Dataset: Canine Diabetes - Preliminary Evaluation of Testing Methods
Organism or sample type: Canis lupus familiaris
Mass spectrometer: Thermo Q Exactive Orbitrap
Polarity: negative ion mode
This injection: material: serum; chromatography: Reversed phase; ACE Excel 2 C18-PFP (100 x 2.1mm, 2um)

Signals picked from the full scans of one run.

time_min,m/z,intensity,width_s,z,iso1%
11.89,331.2490,1.1e5,2,1,23
11.90,239.1651,1.2e5,2,1,18
11.90,307.1548,1.1e5,2,1,18
11.95,257.1757,4.9e5,2,1,15
11.95,314.1608,1.9e5,2,1,16
11.95,240.0878,9.5e4,2,1,16
11.96,88.9877,1.7e5,2,-,-
11.98,88.9877,1.5e5,7,-,-
12.01,309.1707,3.9e5,2,1,19
12.02,102.9566,5.1e5,98,-,-
12.07,88.0036,8.0e4,72,-,-
12.09,92.0066,2.7e5,96,-,-
12.10,236.1415,8.1e4,3,-,-
12.10,177.0919,7.9e4,2,1,12
12.10,88.9877,1.7e5,7,-,-
12.12,361.1631,3.8e5,2,1,19
12.12,329.1522,1.5e5,2,1,19
12.12,236.1055,1.3e5,2,1,14
12.12,221.1542,1.2e5,2,1,18
12.12,395.2436,9.2e4,2,1,23
12.17,239.1651,1.0e5,2,1,18
12.17,377.1580,8.0e4,2,1,22
12.19,207.1389,2.6e5,3,1,15
12.20,243.1963,7.8e4,2,1,17
12.22,307.1913,9.1e4,2,1,23
12.23,129.9758,2.3e5,64,-,-
12.26,313.2383,1.6e5,2,1,16
12.28,136.8947,1.1e5,70,-,-
12.33,435.2962,3.1e5,2,1,27
12.33,425.2677,9.6e4,2,1,21
12.35,500.2780,9.1e4,4,1,28
12.38,248.9603,1.7e5,99,-,-
12.38,512.2992,8.3e4,3,1,33
12.42,378.2412,3.2e5,2,1,20
12.42,309.1706,2.2e5,5,1,19
12.42,277.1806,8.5e4,3,1,18
12.44,313.2383,2.7e5,2,1,21
12.44,146.9660,1.4e5,63,-,-
12.48,271.1913,1.3e5,2,1,18
12.49,588.3302,9.5e4,10,1,35
12.51,309.1706,4.0e5,2,1,19
12.51,562.3144,8.6e4,3,1,34
12.52,146.9386,5.5e5,100,-,-
12.53,283.1912,1.5e5,2,1,20
12.53,785.4739,2.8e5,2,1,48
12.53,437.2403,1.2e5,3,1,27
12.54,488.2379,9.0e4,5,1,25
12.55,239.1651,1.8e5,3,1,16
12.55,586.3147,1.1e5,2,1,33
12.56,112.9986,1.5e5,8,-,-
12.57,191.1077,4.8e5,3,1,13
12.58,474.2624,1.5e5,2,1,28
12.60,307.1162,8.8e4,2,1,15
12.61,435.2499,1.2e5,2,1,27
12.65,146.9659,1.3e5,25,-,-
12.67,90.9332,8.3e4,33,-,-
12.68,586.3146,3.4e5,3,1,35
12.69,112.9985,1.4e5,1,-,-
12.70,538.3148,2.3e5,3,1,29
12.70,315.2538,3.5e5,2,1,21
12.71,556.3253,1.5e5,2,1,31
12.72,450.2622,8.1e4,2,1,27
12.73,112.9986,1.5e5,8,-,-
12.73,412.9662,4.7e5,7,-,-
12.73,368.9761,2.2e5,7,1,10
12.73,239.1288,1.4e5,2,1,13
12.76,351.1342,9.2e4,2,1,16
12.77,361.1630,6.0e5,2,1,22
12.77,393.1006,1.5e5,2,1,30
12.77,329.1523,1.4e5,2,1,24
12.80,313.0783,3.4e5,3,1,27
12.83,347.1837,3.8e5,2,1,20
12.83,285.2069,1.4e5,2,1,20
12.85,528.2855,1.1e5,3,1,29
12.86,606.3022,1.6e5,6,1,35
12.90,249.1495,8.4e4,2,1,19
12.90,544.2673,8.2e4,6,1,33
12.90,260.9160,1.4e5,82,-,-
12.91,568.2654,7.8e4,2,1,23
12.91,279.1964,1.7e5,2,1,18
12.93,524.2779,1.2e5,2,1,33
12.94,249.1131,1.3e5,2,1,16
12.94,263.1651,1.2e5,3,1,20
12.95,285.2070,3.2e5,2,1,18
12.95,351.2306,1.4e5,2,1,21
12.96,383.2414,3.3e5,2,1,22
12.97,632.3180,3.5e5,3,1,38
12.98,636.2608,1.7e5,3,1,43
12.98,554.3018,2.6e5,3,1,32
12.98,155.8657,9.2e4,36,-,-
12.99,656.3182,3.4e5,3,1,32
12.99,309.2070,3.3e5,2,1,21
12.99,295.1549,3.3e5,2,1,16
12.99,660.2614,1.3e5,3,1,49
12.99,578.3018,2.3e5,3,1,35
12.99,612.3303,1.6e5,2,1,44
13.00,153.8685,1.4e5,28,-,-
13.01,121.9046,1.5e5,63,-,-
13.01,293.2121,1.5e5,2,1,22
13.03,276.9859,9.1e4,2,-,-
13.04,544.2655,3.0e5,3,1,28
13.04,576.2033,1.5e5,3,1,43
13.04,524.2780,3.2e5,2,1,35
13.04,118.9237,1.2e5,33,-,-
13.04,600.2032,9.3e4,3,1,41
13.05,526.3151,4.7e5,3,1,31
13.05,160.9354,2.8e5,23,-,-
13.05,568.2652,1.8e5,3,1,33
13.06,96.9693,1.2e5,6,-,-
13.06,174.8870,8.5e4,31,-,-
13.07,333.2070,1.7e5,2,1,24
13.08,218.8534,8.4e4,19,-,-
13.08,211.1703,4.4e5,2,1,16
13.09,107.0361,4.1e5,7,-,-
13.09,107.0441,1.6e5,34,-,-
13.09,313.2383,7.9e4,3,1,28
13.10,165.8944,2.2e5,58,-,-
13.10,163.8974,6.1e5,65,-,-
13.10,119.9075,4.3e5,63,-,-
13.11,612.3304,4.3e5,2,1,34
13.11,656.3181,5.0e5,3,1,34
13.12,578.3018,3.8e5,3,1,33
13.12,660.2611,3.0e5,3,1,40
13.12,174.9260,1.4e5,6,-,-
13.12,636.2609,5.8e5,4,-,-
13.12,556.2998,2.7e5,3,1,29
13.12,130.9362,8.5e4,6,-,-
13.12,196.0250,8.5e4,5,-,-
13.13,528.3061,1.3e5,3,1,31
13.13,712.2620,9.9e4,4,1,34
13.13,504.3045,2.4e5,3,1,33
13.13,526.2922,1.7e5,2,1,30
13.14,637.2636,2.5e5,4,-,-
13.14,622.2888,8.9e4,5,-,-
13.14,700.3053,9.0e4,5,1,41
13.14,265.1477,4.8e5,9,1,15
13.15,279.1964,2.5e5,2,1,22
13.17,112.9986,1.4e5,23,-,-
13.18,153.8685,1.4e5,24,-,-
13.18,224.0927,2.3e5,3,1,13
13.19,295.2276,6.2e5,2,1,20
13.19,297.1528,3.0e5,24,-,-
13.19,104.9536,1.3e5,23,-,-
13.19,266.1031,8.4e4,2,-,-
13.20,118.9268,3.7e5,22,-,-
13.20,164.9271,8.4e4,23,-,-
13.22,614.3460,4.5e5,3,1,38
13.22,92.0066,2.7e5,55,-,-
13.23,102.9566,3.4e5,23,-,-
13.24,277.1807,2.1e5,2,1,20
13.24,146.9659,1.1e5,12,-,-
13.26,452.2782,3.2e5,3,1,23
13.26,119.9469,9.9e4,21,-,-
13.26,526.2935,5.7e5,2,1,30
13.27,552.3303,1.6e5,4,1,32
13.27,313.2383,1.0e5,3,1,21
13.27,271.2277,4.4e5,2,1,18
13.28,112.9986,1.3e5,2,-,-
13.32,590.3460,2.6e5,3,1,35
13.33,174.8870,1.2e5,22,-,-
13.33,112.9986,1.2e5,2,-,-
13.33,686.2752,7.8e4,3,-,-
13.34,604.3173,8.2e4,3,1,40
13.34,682.3339,1.1e5,3,1,41
13.37,608.3179,3.9e5,3,1,31
13.37,530.3018,2.7e5,3,1,25
13.38,612.2608,3.0e5,3,1,38
13.38,502.2939,1.6e5,3,1,26
13.40,112.9986,1.3e5,3,-,-
13.41,311.2227,5.5e5,2,1,20
13.42,136.8913,5.1e5,22,-,-
13.42,135.8947,1.9e5,22,-,-
13.42,96.9693,1.1e5,5,-,-
13.42,132.9002,9.0e4,23,-,-
13.44,552.2033,1.4e5,3,1,35
13.44,520.2655,1.6e5,3,1,25
13.45,218.8534,1.7e5,22,-,-
13.45,194.9057,1.1e5,23,-,-
13.45,155.8656,8.8e4,24,-,-
13.45,138.8905,8.3e4,24,-,-
13.46,212.9107,8.4e4,13,-,-
13.46,478.2939,2.8e5,3,1,28
13.46,112.9986,1.1e5,2,-,-
13.46,89.0240,1.3e5,4,-,-
13.46,658.3336,9.2e4,3,1,32
13.48,216.8535,3.1e5,21,-,-
13.48,260.9160,1.5e5,24,-,-
13.49,92.0250,2.0e5,1,-,-
13.49,526.2935,8.9e4,2,1,30
13.50,99.9254,2.4e5,63,-,-
13.50,256.8462,1.0e5,21,-,-
13.50,184.9158,4.0e5,24,-,-
13.51,159.9391,9.3e4,23,-,-
13.51,362.8752,8.0e4,25,-,-
13.51,160.9354,3.3e5,24,-,-
13.52,295.2277,1.9e5,2,1,25
13.52,309.1739,1.2e5,8,1,20
13.54,676.3067,1.3e5,6,-,-
13.54,345.1320,1.0e5,2,1,21
13.54,610.3239,9.3e4,5,-,-
13.54,690.2606,7.8e4,5,-,-
13.54,772.4747,1.1e5,2,1,49
13.54,297.2434,1.7e5,3,1,22
13.55,269.1310,1.5e5,39,-,-
13.55,112.9987,1.2e5,10,-,-
13.55,196.0251,9.6e4,4,-,-
13.55,157.0518,1.1e5,11,-,-
13.55,107.0249,9.2e4,4,-,-
13.56,480.3042,4.1e5,4,1,36
13.56,688.2614,1.8e5,5,1,33
13.56,133.0520,1.1e5,11,-,-
13.56,203.9392,1.1e5,4,-,-
13.56,610.2672,9.6e4,5,1,32
13.56,213.0152,8.1e4,6,-,-
13.56,171.0673,8.0e4,6,-,-
13.57,680.2483,1.3e5,6,-,-
13.57,130.9362,8.5e4,7,-,-
13.57,640.2529,8.2e4,4,-,-
13.57,598.2900,1.2e5,7,-,-
13.57,614.3459,9.7e4,3,-,-
13.57,147.9269,1.0e5,9,1,10
13.59,148.0516,1.0e5,4,-,-
13.59,163.0625,1.7e5,8,-,-
13.59,121.0520,1.1e5,4,-,-
13.59,118.0410,8.5e4,4,-,-
13.59,634.3327,1.0e5,3,-,-
13.60,295.2276,2.2e5,2,1,20
13.60,528.3100,1.5e5,2,1,31
13.60,638.2778,1.1e5,3,1,35
13.60,132.0567,9.4e4,4,-,-
13.62,280.9776,9.7e4,2,1,18
13.63,269.1757,2.7e5,3,1,17
13.63,225.1859,1.4e5,2,1,18
13.63,104.9536,1.0e5,61,-,-
13.64,546.2812,1.4e5,3,1,27
13.64,578.2188,1.3e5,3,1,40
13.64,248.9603,1.1e5,36,-,-
13.65,89.0240,1.3e5,15,-,-
13.66,92.0250,2.1e5,15,1,3
13.68,436.2831,9.1e4,3,1,25
13.68,146.9659,8.1e4,6,-,-
13.69,319.2276,1.3e5,2,1,23
13.69,590.3462,8.9e4,3,1,27
13.69,616.3617,2.3e5,3,1,41
13.69,116.9617,8.4e4,8,-,-
13.69,365.2304,8.3e4,2,1,30
13.73,528.3095,2.9e5,2,1,28
13.73,312.1718,1.3e5,28,-,-
13.74,624.3045,8.8e4,5,-,-
13.74,556.3175,6.4e5,4,1,28
13.74,714.2768,1.2e5,5,1,38
13.75,506.3208,2.0e5,3,1,38
13.75,702.3219,9.4e4,5,-,-
13.76,203.9392,9.6e4,4,-,-
13.76,205.9372,8.4e4,4,-,-
13.76,706.2643,1.2e5,5,-,-
13.79,311.1685,6.1e5,29,-,-
13.79,89.0240,1.2e5,7,-,-
13.79,112.9986,1.2e5,11,-,-
13.79,526.3513,3.4e5,4,1,30
13.82,102.9566,2.6e5,61,-,-
13.82,319.2276,1.7e5,2,1,23
13.84,524.3354,8.5e4,4,1,29
13.84,421.2264,1.2e5,9,-,-
13.85,608.3589,8.2e4,3,1,42
13.87,462.2991,1.3e5,3,1,26
13.89,313.2382,1.4e5,2,1,21
13.89,504.3095,9.9e4,3,1,30
13.90,165.0407,4.9e5,2,-,-
13.90,297.2432,1.3e5,2,1,18
13.90,112.9986,1.0e5,2,-,-
13.90,89.0240,1.2e5,42,-,-
13.91,90.0094,8.2e4,1,-,-
13.92,511.2909,8.7e4,6,-,-
13.93,387.2150,1.0e5,2,1,29
13.95,116.9635,9.7e4,4,-,-
13.96,498.9302,1.4e5,8,-,-
13.96,466.2937,1.4e5,3,-,-
13.97,552.3668,4.7e5,4,1,32
13.98,112.9986,1.2e5,5,-,-
13.99,231.9315,3.7e5,132,-,-
14.00,145.9416,1.2e5,63,-,-
14.01,592.3617,4.4e5,3,1,33
14.01,146.9659,8.9e4,49,-,-
14.03,189.9314,1.9e5,63,-,-
14.03,98.9389,1.7e5,51,-,-
14.04,99.9254,2.6e5,29,-,-
14.05,90.9331,9.3e4,61,-,-
14.07,112.9986,1.2e5,9,-,-
14.07,99.9254,2.8e5,1,-,-
14.08,116.9621,1.1e5,9,-,-
14.08,98.9389,1.5e5,1,-,-
14.09,626.2763,1.4e5,4,1,48
14.09,622.3337,9.7e4,3,1,41
14.10,99.9254,2.8e5,7,-,-
14.12,116.9622,1.1e5,4,1,14
14.13,299.2590,1.6e5,2,1,20
14.13,247.1702,9.7e4,2,1,22
14.13,187.9418,1.0e5,91,-,-
14.15,361.2052,1.7e5,2,1,23
14.15,120.9965,9.6e4,2,-,-
14.17,92.0066,2.4e5,39,-,-
14.19,271.2279,8.8e4,2,-,-
14.20,747.5658,2.8e5,63,-,-
14.22,138.8905,1.1e5,52,-,-
14.22,509.1240,1.1e5,44,-,-
14.23,260.9160,1.7e5,51,-,-
14.24,116.9613,1.2e5,6,-,-
14.25,748.5692,1.3e5,62,-,-
14.25,174.8870,1.8e5,50,-,-
14.25,299.2590,2.8e5,2,1,21
14.26,194.9241,3.6e5,90,-,-
14.26,220.8489,1.2e5,50,-,-
14.26,116.8945,1.2e5,7,-,-
14.28,480.3094,4.5e5,3,1,29
14.29,135.8947,3.8e5,49,-,-
14.29,218.8533,3.4e5,50,-,-
14.29,99.9254,2.8e5,7,-,-
14.29,148.9387,9.5e4,89,-,-
14.30,293.1788,2.0e5,11,1,17
14.30,182.9001,8.7e4,43,-,-
14.32,184.9158,6.4e5,52,-,-
14.33,325.1841,5.1e5,33,-,-
14.33,299.2590,4.9e5,2,1,18
14.35,98.9389,1.8e5,20,-,-
14.36,174.8635,1.0e5,48,-,-
14.36,90.0094,8.7e4,1,-,-
14.37,326.1874,1.2e5,28,-,-
14.37,588.0763,1.5e5,2,1,26
14.37,140.9862,1.9e5,277,-,-
14.39,256.8462,3.0e5,46,-,-
14.39,132.9002,1.7e5,48,-,-
14.39,137.8918,1.2e5,44,-,-
14.39,212.9107,1.4e5,49,1,16
14.40,92.0250,3.7e5,47,-,-
14.40,214.8592,1.0e5,42,-,-
14.45,558.3330,2.1e5,5,1,29
14.45,637.3526,9.3e4,5,1,25
14.46,636.3493,3.0e5,5,-,-
14.46,641.2947,2.3e5,5,-,-
14.47,580.2346,3.0e5,3,1,38
14.47,161.9353,1.1e5,43,-,-
14.49,548.2966,1.9e5,3,1,25
14.49,199.8508,1.2e5,48,-,-
14.50,112.9986,1.1e5,20,-,-
14.50,305.1757,3.9e5,3,1,18
14.50,153.8685,1.8e5,50,-,-
14.50,167.8366,9.2e4,45,-,-
14.51,155.8656,1.2e5,50,-,-
14.51,98.9389,2.0e5,16,-,-
14.52,116.9635,1.2e5,8,-,-
14.53,185.9159,8.3e4,50,-,-
14.54,169.8340,1.2e5,49,-,-
14.54,217.8537,2.1e5,45,-,-
14.55,90.0093,1.0e5,1,-,-
14.55,104.0251,9.3e4,2,-,-
14.56,99.9254,3.1e5,17,-,-
14.57,160.9354,6.7e5,50,-,-
14.58,299.2589,6.5e5,3,1,22
14.58,159.9391,1.7e5,50,-,-
14.59,162.9310,1.5e5,37,-,-
14.60,100.9606,2.5e5,89,-,-
14.61,708.2801,1.8e5,10,-,-
14.62,626.3221,8.7e4,9,-,-
14.63,709.2839,9.1e4,9,1,35
14.63,203.9393,2.4e5,5,-,-
14.63,509.3405,1.1e5,5,1,25
14.63,191.0573,8.5e4,2,-,-
14.63,704.3350,8.5e4,9,-,-
14.64,213.0151,9.3e4,6,-,-
14.64,508.3351,3.5e5,5,-,-
14.64,642.2960,3.0e5,7,-,-
14.64,205.9371,1.7e5,5,-,-
14.64,194.9735,1.1e5,4,-,-
14.64,638.2980,1.2e5,6,-,-
14.65,571.3707,2.9e5,5,1,13
14.65,136.8628,3.2e5,23,-,-
14.65,637.3528,2.9e5,8,1,26
14.65,716.2920,1.5e5,8,-,-
14.65,668.2885,9.7e4,8,1,50
14.65,196.0250,7.8e4,5,-,-
14.66,184.0627,7.8e4,1,-,-
14.68,740.2183,8.1e4,9,-,-
14.68,99.9254,2.5e5,4,-,-
14.69,90.0093,1.4e5,1,-,-
14.71,99.9253,2.6e5,2,-,-
14.73,299.2590,1.1e5,3,1,32
14.73,92.0066,2.2e5,20,-,-
14.73,594.3775,2.6e5,5,1,36
14.74,99.9254,3.0e5,3,-,-
14.74,98.9389,1.9e5,5,-,-
14.74,464.3146,1.7e5,3,1,31
14.77,116.9636,1.1e5,4,-,-
14.78,91.0297,1.1e5,36,-,-
14.81,165.0407,1.2e5,4,-,-
14.82,239.0594,4.7e5,3,-,-
14.82,240.0596,8.4e4,3,-,-
14.84,99.9254,3.0e5,4,-,-
14.84,345.1857,9.1e4,2,1,26
14.89,636.3907,2.7e5,3,1,41
